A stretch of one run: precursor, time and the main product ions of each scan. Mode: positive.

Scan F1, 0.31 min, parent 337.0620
(62.982,3)
(72.081,1)
(132.003,14)
(138.052,6)
(146.019,6)
(160.034,3)
(164.029,2)
(175.045,8)
(178.009,5)
(189.061,2)
(203.077,14)
(204.024,27)
(217.056,7)
(221.053,1)
(221.087,5)
(233.051,6)
(235.066,2)
(247.066,6)
(261.046,3)
(265.064,1)
(279.056,17)
(337.062,100)

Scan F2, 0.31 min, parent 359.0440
(62.982,7)
(132.003,7)
(134.019,4)
(138.053,4)
(146.019,3)
(160.034,3)
(189.061,2)
(199.990,17)
(204.024,12)
(226.006,3)
(255.033,7)
(257.048,7)
(269.048,51)
(287.059,14)
(301.038,12)
(315.054,5)
(359.043,100)

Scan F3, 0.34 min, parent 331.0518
(56.966,29)
(125.107,10)
(142.018,6)
(144.033,5)
(164.023,11)
(172.028,5)
(181.065,11)
(199.075,22)
(200.023,6)
(201.055,8)
(211.069,10)
(211.105,11)
(217.086,9)
(225.054,64)
(231.065,7)
(243.065,58)
(251.034,6)
(261.076,14)
(269.044,37)
(287.055,94)
(305.065,29)
(331.050,100)

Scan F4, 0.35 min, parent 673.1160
(199.991,6)
(203.077,4)
(204.024,8)
(315.080,59)
(337.062,100)
(359.045,5)
(381.025,35)

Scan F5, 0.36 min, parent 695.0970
(99.868,5)
(132.003,7)
(199.991,8)
(204.024,22)
(269.049,30)
(279.055,7)
(287.059,10)
(299.260,6)
(315.080,37)
(337.062,69)
(359.044,100)
(396.706,6)
(403.007,33)
(452.732,7)
(528.182,6)
(573.128,8)
(651.226,6)
(680.607,6)
(695.093,8)

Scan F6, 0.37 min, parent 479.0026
(52.902,4)
(56.945,4)
(63.091,5)
(184.856,6)
(199.991,23)
(255.031,8)
(268.937,6)
(269.048,16)
(337.036,8)
(359.044,56)
(381.025,100)
(381.207,6)
(467.972,7)

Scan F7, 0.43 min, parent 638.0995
(132.065,29)
(160.060,100)
(293.098,62)

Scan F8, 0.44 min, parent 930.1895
(132.065,18)
(160.060,87)
(293.098,100)

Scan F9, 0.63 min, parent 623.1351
(50.923,5)
(72.883,5)
(75.061,6)
(225.055,13)
(243.065,15)
(287.055,43)
(305.065,9)
(307.086,6)
(308.883,10)
(331.045,100)
(447.900,6)
(471.270,6)
(568.471,6)

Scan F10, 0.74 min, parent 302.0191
(70.066,18)
(71.930,7)
(85.029,11)
(90.948,6)
(97.077,5)
(99.093,7)
(107.058,5)
(112.100,100)
(114.936,5)
(116.951,7)
(132.946,5)
(143.975,4)
(157.006,5)
(171.993,4)
(174.010,5)
(186.046,5)
(212.025,6)
(217.028,15)
(229.999,6)
(243.007,9)
(302.020,17)

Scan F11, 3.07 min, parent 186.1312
(61.011,33)
(62.991,8)
(75.027,16)
(77.006,7)
(79.022,43)
(84.960,15)
(93.037,43)
(95.016,30)
(107.053,16)
(111.882,6)
(139.039,11)
(145.104,20)
(163.115,100)
(175.031,7)

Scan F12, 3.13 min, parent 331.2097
(81.110,5)
(123.045,10)
(185.070,6)
(308.687,14)
(331.207,100)

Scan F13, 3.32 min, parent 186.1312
(61.011,35)
(62.990,8)
(75.027,21)
(77.006,12)
(79.022,41)
(81.001,4)
(84.960,8)
(93.037,40)
(95.016,25)
(107.052,16)
(121.068,5)
(127.094,8)
(145.104,24)
(163.115,100)
(166.027,4)
(175.032,6)
(181.125,5)

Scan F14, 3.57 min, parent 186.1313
(61.011,31)
(62.990,7)
(75.027,24)
(77.006,7)
(79.022,40)
(81.001,5)
(84.960,5)
(93.037,49)
(95.016,25)
(107.053,13)
(121.068,5)
(127.094,4)
(145.104,25)
(163.115,100)
(181.125,6)

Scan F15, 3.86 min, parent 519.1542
(56.966,6)
(77.097,4)
(89.868,4)
(118.864,5)
(160.799,5)
(227.095,8)
(235.064,9)
(253.075,100)
(271.086,57)
(297.065,15)
(315.077,8)
(389.917,6)
(424.685,5)
(431.173,14)

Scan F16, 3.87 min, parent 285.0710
(62.982,5)
(241.081,100)
(250.849,5)
(261.070,6)
(285.072,51)

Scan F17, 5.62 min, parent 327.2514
(77.006,10)
(95.017,78)
(101.927,6)
(155.072,7)
(308.673,13)
(310.310,7)
(327.249,100)

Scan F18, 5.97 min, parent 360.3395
(84.090,5)
(117.960,9)
(122.081,7)
(192.801,6)
(231.792,7)
(307.344,7)
(308.683,13)
(324.363,13)
(360.339,100)

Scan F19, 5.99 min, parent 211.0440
(119.957,100)
(137.968,28)
(151.011,11)
(152.007,50)
(162.833,5)
(168.077,8)
(169.984,12)
(187.995,13)

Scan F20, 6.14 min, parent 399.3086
(57.071,5)
(82.911,4)
(115.965,10)
(117.960,8)
(131.917,5)
(184.073,9)
(264.269,7)
(287.128,5)
(304.231,5)
(315.158,5)
(399.308,100)

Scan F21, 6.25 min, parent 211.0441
(119.957,100)
(137.967,36)
(151.012,5)
(152.006,44)
(160.984,4)
(168.076,5)
(169.984,6)
(187.994,11)
(194.018,5)
(202.199,4)

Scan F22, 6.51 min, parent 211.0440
(119.957,100)
(120.965,4)
(137.968,33)
(151.012,7)
(152.007,40)
(168.077,9)
(169.081,6)
(169.984,6)
(187.995,13)

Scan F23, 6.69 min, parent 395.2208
(116.972,41)
(116.985,15)
(131.001,12)
(143.000,18)
(145.016,14)
(158.995,43)
(167.037,14)
(170.995,14)
(173.011,49)
(174.990,63)
(177.006,37)
(181.052,17)
(185.011,21)
(187.026,18)
(189.006,72)
(191.021,12)
(199.027,15)
(203.021,21)
(209.083,13)
(313.168,36)
(331.177,100)
(349.188,50)

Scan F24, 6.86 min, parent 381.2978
(57.071,7)
(61.047,4)
(67.055,5)
(71.086,5)
(81.070,8)
(83.086,6)
(95.086,12)
(97.101,6)
(109.101,6)
(126.086,5)
(135.117,5)
(141.839,4)
(149.133,6)
(167.825,4)
(308.692,11)
(381.295,100)

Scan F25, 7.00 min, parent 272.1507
(230.139,43)
(231.124,21)
(259.737,7)
(272.150,100)

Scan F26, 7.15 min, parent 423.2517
(116.972,25)
(116.985,22)
(131.000,16)
(143.001,13)
(145.016,27)
(157.016,18)
(158.995,31)
(173.011,40)
(174.990,81)
(177.006,50)
(181.052,15)
(185.011,24)
(187.026,25)
(189.006,84)
(191.021,24)
(195.068,17)
(199.027,23)
(203.021,32)
(213.043,12)
(341.198,46)
(359.209,100)
(377.219,50)

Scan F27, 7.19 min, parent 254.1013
(61.024,14)
(99.071,17)
(152.007,19)
(172.086,15)
(195.013,100)
(237.113,15)
(254.101,64)

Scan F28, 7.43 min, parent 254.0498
(133.063,13)
(152.007,23)
(195.012,100)

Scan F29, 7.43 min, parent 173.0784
(87.020,20)
(130.025,7)
(131.065,8)
(131.929,4)
(132.055,5)
(149.941,6)
(173.079,100)

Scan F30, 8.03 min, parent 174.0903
(65.027,5)
(67.021,5)
(92.037,51)
(106.054,8)
(112.104,5)
(133.063,46)
(147.079,10)
(174.091,100)

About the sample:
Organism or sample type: Homo sapiens
Acquired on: Q Exactive
Method: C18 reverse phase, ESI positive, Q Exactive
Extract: methanol-water (1:1)
Material: blood plasma
Time: visit T1
Clinical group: rheumatoid arthritis
Treatment: anti-inflammatory diet
Title: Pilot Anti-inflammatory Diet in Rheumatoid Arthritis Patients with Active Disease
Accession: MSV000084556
